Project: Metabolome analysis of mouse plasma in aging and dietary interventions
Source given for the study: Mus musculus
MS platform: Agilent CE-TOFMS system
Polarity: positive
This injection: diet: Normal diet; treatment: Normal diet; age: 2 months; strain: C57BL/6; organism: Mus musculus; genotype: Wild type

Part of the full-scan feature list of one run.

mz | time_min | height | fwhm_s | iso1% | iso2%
66.898 | 52.53 | 3.5e3 | 8 | - | -
97.216 | 52.53 | 2.6e3 | 8 | - | -
68.018 | 52.54 | 4.2e3 | 8 | - | -
97.203 | 52.54 | 2.5e3 | 7 | - | -
64.980 | 52.56 | 2.7e3 | 5 | - | -
66.926 | 52.57 | 3.4e3 | 8 | - | -
68.072 | 52.57 | 2.8e3 | 11 | - | -
51.105 | 52.59 | 2.6e3 | 55 | - | -
66.230 | 52.60 | 7.9e3 | 8 | - | -
84.962 | 52.61 | 2.7e3 | 9 | - | -
151.089 | 52.66 | 4.2e3 | 36 | - | -
67.181 | 52.66 | 3.4e3 | 3 | - | -
87.080 | 52.67 | 2.6e3 | 35 | - | -
297.245 | 52.68 | 2.6e3 | 7 | - | -
66.024 | 52.71 | 8.9e3 | 9 | - | -
67.337 | 52.74 | 2.7e3 | 5 | - | -
297.239 | 52.74 | 2.7e3 | 14 | - | -
135.001 | 52.75 | 5.7e3 | 5 | - | -
165.063 | 52.75 | 3.7e3 | 6 | - | -
67.162 | 52.77 | 3.4e3 | 10 | - | -
165.003 | 52.78 | 2.9e3 | 11 | - | -
93.050 | 52.79 | 4.3e3 | 19 | - | -
66.230 | 52.80 | 7.9e3 | 8 | - | -
65.972 | 52.84 | 8.8e3 | 6 | - | -
117.010 | 52.87 | 2.7e3 | 7 | - | -
66.870 | 52.89 | 3.4e3 | 7 | - | -
107.072 | 52.91 | 3.6e3 | 6 | - | -
107.069 | 52.95 | 3.8e3 | 11 | - | -
66.230 | 52.96 | 8.0e3 | 5 | - | -
67.366 | 52.96 | 2.5e3 | 5 | - | -
67.247 | 52.97 | 2.7e3 | 6 | - | -
64.017 | 52.98 | 4.4e3 | 58 | - | -
162.991 | 52.99 | 4.9e3 | 27 | - | -
165.059 | 52.99 | 3.4e3 | 4 | - | -
84.962 | 52.99 | 3.0e3 | 50 | - | -
93.050 | 53.00 | 3.5e3 | 3 | - | -
165.063 | 53.01 | 3.7e3 | 4 | - | -
68.017 | 53.04 | 3.9e3 | 19 | - | -
83.149 | 53.04 | 3.1e3 | 28 | - | -
67.200 | 53.05 | 3.0e3 | 7 | - | -
297.239 | 53.05 | 2.8e3 | 11 | - | -
165.059 | 53.06 | 3.8e3 | 13 | - | -
457.353 | 53.06 | 2.8e3 | 51 | - | -
165.004 | 53.06 | 2.7e3 | 5 | - | -
65.855 | 53.07 | 1.1e4 | 6 | - | -
65.977 | 53.08 | 9.0e3 | 8 | - | -
66.249 | 53.09 | 7.7e3 | 5 | - | -
67.011 | 53.10 | 3.1e3 | 7 | - | -
67.219 | 53.10 | 3.0e3 | 4 | - | -
66.606 | 53.11 | 4.7e3 | 10 | - | -
64.985 | 53.13 | 2.8e3 | 7 | - | -
107.069 | 53.14 | 3.3e3 | 3 | - | -
425.213 | 53.16 | 6.6e3 | 13 | - | -
66.841 | 53.16 | 3.7e3 | 9 | - | -
107.072 | 53.19 | 3.9e3 | 21 | - | -
67.021 | 53.19 | 3.2e3 | 5 | - | -
425.219 | 53.21 | 6.6e3 | 8 | - | -
116.996 | 53.21 | 5.5e3 | 15 | - | -
297.239 | 53.21 | 3.1e3 | 11 | - | -
67.025 | 53.21 | 3.1e3 | 5 | - | -
83.149 | 53.21 | 2.9e3 | 20 | - | -
66.408 | 53.24 | 5.9e3 | 7 | - | -
134.997 | 53.24 | 5.2e3 | 32 | - | -
162.995 | 53.26 | 3.6e3 | 9 | - | -
67.361 | 53.26 | 2.6e3 | 7 | - | -
66.483 | 53.27 | 5.1e3 | 4 | - | -
67.408 | 53.30 | 2.5e3 | 5 | - | -
66.672 | 53.37 | 4.1e3 | 5 | - | -
162.991 | 53.37 | 3.9e3 | 7 | - | -
116.996 | 53.39 | 5.4e3 | 10 | - | -
135.002 | 53.39 | 4.7e3 | 10 | - | -
66.794 | 53.39 | 3.5e3 | 3 | - | -
66.818 | 53.41 | 3.6e3 | 7 | - | -
67.394 | 53.43 | 2.6e3 | 5 | - | -
65.986 | 53.44 | 8.9e3 | 7 | - | -
425.220 | 53.44 | 6.6e3 | 11 | - | -
66.479 | 53.46 | 5.2e3 | 5 | - | -
66.024 | 53.48 | 8.5e3 | 10 | - | -
197.229 | 53.50 | 2.7e3 | 38 | - | -
297.239 | 53.51 | 2.6e3 | 14 | - | -
165.059 | 53.53 | 3.8e3 | 9 | - | -
51.105 | 53.53 | 2.6e3 | 79 | - | -
107.069 | 53.54 | 3.9e3 | 8 | - | -
93.051 | 53.54 | 3.8e3 | 19 | - | -
66.418 | 53.55 | 5.8e3 | 3 | - | -
66.625 | 53.60 | 4.4e3 | 5 | - | -
385.291 | 53.61 | 2.6e3 | 91 | - | -
64.980 | 53.61 | 2.6e3 | 8 | - | -
151.089 | 53.67 | 4.1e3 | 39 | - | -
165.063 | 53.67 | 3.9e3 | 7 | - | -
83.149 | 53.67 | 3.0e3 | 7 | - | -
67.332 | 53.67 | 2.6e3 | 7 | - | -
425.213 | 53.68 | 6.6e3 | 31 | - | -
67.200 | 53.68 | 2.9e3 | 7 | - | -
66.945 | 53.69 | 3.2e3 | 5 | - | -
87.079 | 53.69 | 2.6e3 | 41 | - | -
107.073 | 53.71 | 3.8e3 | 15 | - | -
67.002 | 53.71 | 3.2e3 | 5 | - | -
297.245 | 53.75 | 2.6e3 | 7 | - | -
116.996 | 53.77 | 5.9e3 | 18 | - | -
